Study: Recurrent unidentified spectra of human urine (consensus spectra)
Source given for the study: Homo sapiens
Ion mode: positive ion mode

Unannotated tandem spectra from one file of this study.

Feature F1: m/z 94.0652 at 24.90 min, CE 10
above 30% of base peak: 94.065 | below 5%: 93.045,93.058

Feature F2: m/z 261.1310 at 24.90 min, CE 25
above 30% of base peak: 261.131

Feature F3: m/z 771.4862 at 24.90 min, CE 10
above 30% of base peak: 771.487 | 5-30%: 771.618 | below 5%: 770.636,771.639

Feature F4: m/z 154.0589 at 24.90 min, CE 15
above 30% of base peak: 86.060,112.967,130.978 | 5-30%: 71.940,113.964 | below 5%: 69.045,98.060

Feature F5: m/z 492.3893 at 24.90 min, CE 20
above 30% of base peak: 89.059,109.101,121.064,133.085,155.106,165.091,171.138 | 5-30%: 87.044,95.085,122.068,134.089,166.094,173.117,265.253

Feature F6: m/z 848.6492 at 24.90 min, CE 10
above 30% of base peak: 848.639 | 5-30%: 635.383,831.616 | below 5%: 89.055,133.082,177.108,221.134,265.161,417.370,636.386,705.475,832.619

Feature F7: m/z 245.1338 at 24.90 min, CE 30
above 30% of base peak: 173.013,227.122,245.133 | 5-30%: 117.085,176.001,178.225,184.889,196.029,206.996,207.016,209.011 | below 5%: 160.974,167.101,181.097

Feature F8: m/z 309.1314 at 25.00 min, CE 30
above 30% of base peak: 90.977,309.130 | 5-30%: 59.049,80.948,159.083,178.225 | below 5%: 150.159

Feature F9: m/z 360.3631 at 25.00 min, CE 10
above 30% of base peak: 360.363 | 5-30%: 224.029 | below 5%: 67.091,151.160,216.826,216.922,254.075,268.984,292.017,336.858

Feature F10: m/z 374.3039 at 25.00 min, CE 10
above 30% of base peak: 374.304 | 5-30%: 306.895 | below 5%: 154.058,164.176,178.226,200.946,218.138,219.822,226.952,238.908,305.960,312.358,323.987,333.820

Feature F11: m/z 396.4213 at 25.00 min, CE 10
above 30% of base peak: 396.421 | 5-30%: 332.854 | below 5%: 114.066,232.928,282.905,314.844,326.842,350.865,354.819,355.869,372.800,372.831,373.829,390.842

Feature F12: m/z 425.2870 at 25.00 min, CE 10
above 30% of base peak: 425.287 | 5-30%: 239.148,288.921,407.336 | below 5%: 240.151,356.909,385.178,408.340

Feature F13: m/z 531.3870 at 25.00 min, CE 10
above 30% of base peak: 531.386 | 5-30%: 178.228 | below 5%: 98.883,102.905,107.972,173.078,198.913,228.997,245.139,326.875,338.888,344.187,392.214,481.378

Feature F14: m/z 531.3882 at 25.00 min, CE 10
above 30% of base peak: 531.387 | below 5%: 54.031,102.999,106.087,141.916,173.079,186.986,218.898,224.091,244.862,388.448,524.971

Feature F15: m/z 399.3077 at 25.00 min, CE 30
above 30% of base peak: 399.308

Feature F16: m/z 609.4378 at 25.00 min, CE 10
above 30% of base peak: 502.814,609.436 | 5-30%: 197.979,209.015,265.939,310.177,315.283,335.005,361.999,488.771,503.315,555.019,600.930,604.796

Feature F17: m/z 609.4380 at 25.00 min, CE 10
above 30% of base peak: 502.814,503.316,609.436 | 5-30%: 58.020,133.086,173.079,263.328,317.911,482.479,494.303,501.182 | below 5%: 91.946,300.150,375.394

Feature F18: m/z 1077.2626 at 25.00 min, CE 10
above 30% of base peak: 1077.261 | 5-30%: 371.097,372.097,373.095,374.096,445.116,446.116,447.114 | below 5%: 355.065,356.065,357.062,431.082,448.114,505.102

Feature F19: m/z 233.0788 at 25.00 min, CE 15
above 30% of base peak: 233.079 | 5-30%: 96.922,173.078,178.226,191.969,209.979 | below 5%: 50.918,80.948,113.057,156.862,202.981,206.975,212.209,226.974

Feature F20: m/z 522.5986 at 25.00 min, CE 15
above 30% of base peak: 522.598 | 5-30%: 178.226,306.896 | below 5%: 169.101,180.077,232.772,252.155,296.305,370.922,407.933,494.419,502.713

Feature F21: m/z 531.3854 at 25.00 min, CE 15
above 30% of base peak: 531.387 | below 5%: 72.932,122.127,173.078,178.224,226.952,228.998,263.955,348.995,408.860,493.602

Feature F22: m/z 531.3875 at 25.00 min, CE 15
above 30% of base peak: 531.387 | below 5%: 54.994,148.104,165.878,173.078,201.259,223.233,226.952,228.998,274.102,276.881,318.937,448.190,523.427

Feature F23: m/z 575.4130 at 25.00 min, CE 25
above 30% of base peak: 575.414 | 5-30%: 228.998 | below 5%: 92.004,145.837,164.037,173.078,216.922,225.914,266.818,367.271,387.453,390.275,483.198,516.811

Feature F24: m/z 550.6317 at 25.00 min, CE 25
above 30% of base peak: 550.628 | 5-30%: 178.226,228.998,495.265 | below 5%: 56.896,142.077,171.813,173.078,200.859,228.835,243.160,318.003,439.203,538.565

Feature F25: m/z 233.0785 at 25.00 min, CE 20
above 30% of base peak: 233.079 | 5-30%: 96.922,163.028,209.979,215.089 | below 5%: 50.078,68.999,110.927,118.098,126.069,162.159,184.234,189.044,207.055

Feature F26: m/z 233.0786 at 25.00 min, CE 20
above 30% of base peak: 233.079 | 5-30%: 96.922,163.028,209.979,215.089 | below 5%: 54.950,70.104,73.904,82.959,87.026,123.107,178.214,218.871

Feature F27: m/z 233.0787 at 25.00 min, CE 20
above 30% of base peak: 233.079 | 5-30%: 96.922,178.226,209.979 | below 5%: 58.949,61.015,87.893,95.072,100.851,125.009,147.860,163.027,175.131,198.105

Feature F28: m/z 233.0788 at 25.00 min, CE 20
above 30% of base peak: 233.079 | 5-30%: 163.028,207.054,209.979,215.089 | below 5%: 69.913,223.273

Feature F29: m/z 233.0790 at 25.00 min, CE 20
above 30% of base peak: 233.079 | 5-30%: 96.922,103.052,104.096,124.100,141.958,207.054,209.978,215.090,226.145 | below 5%: 66.076,94.052

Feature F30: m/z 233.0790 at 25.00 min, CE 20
above 30% of base peak: 233.079 | 5-30%: 163.028,215.089 | below 5%: 145.810,200.760,203.013
